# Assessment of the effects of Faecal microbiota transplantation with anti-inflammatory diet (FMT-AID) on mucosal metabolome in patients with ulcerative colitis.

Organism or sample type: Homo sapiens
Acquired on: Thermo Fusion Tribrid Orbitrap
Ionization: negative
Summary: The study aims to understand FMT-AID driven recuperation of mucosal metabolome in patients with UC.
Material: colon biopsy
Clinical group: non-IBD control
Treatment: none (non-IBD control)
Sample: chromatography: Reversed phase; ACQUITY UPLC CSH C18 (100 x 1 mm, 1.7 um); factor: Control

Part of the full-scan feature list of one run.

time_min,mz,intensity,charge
4.36,363.0352,2.9e4,-
4.36,154.9280,2.2e4,-
4.36,138.9874,2.0e4,-
4.36,143.0349,2.0e4,-
4.36,347.0526,1.7e4,-
4.39,354.9996,2.1e5,1
4.39,294.0296,1.9e5,-
4.39,117.0553,1.9e5,-
4.39,246.9941,1.1e5,-
4.39,326.0880,9.9e4,1
4.39,422.9872,5.6e4,-
4.39,362.0173,5.1e4,-
4.39,404.9820,5.0e4,-
4.39,166.9984,4.9e4,-
4.39,538.0532,4.5e4,-
4.39,376.9816,4.4e4,-
4.39,479.1898,4.1e4,-
4.39,313.9979,3.8e4,-
4.39,418.0391,3.6e4,-
4.39,358.9766,3.4e4,-
4.39,298.9653,3.3e4,-
4.39,213.1242,2.8e4,-
4.39,379.9896,2.7e4,-
4.39,232.9444,2.6e4,-
4.39,353.0203,2.2e4,-
4.39,308.0066,2.1e4,-
4.39,306.9987,2.1e4,-
4.39,696.2595,2.0e4,-
4.39,472.9696,1.9e4,-
4.39,319.0154,1.9e4,-
4.39,490.9751,1.9e4,-
4.39,364.0556,1.8e4,-
4.39,430.0044,1.6e4,-
4.39,444.9702,1.5e4,-
4.39,170.0456,1.4e4,-
4.39,321.9716,1.4e4,-
4.39,432.0152,1.4e4,-
4.39,238.9126,1.4e4,-
4.42,428.0677,2.1e5,-
4.42,300.0464,1.7e5,-
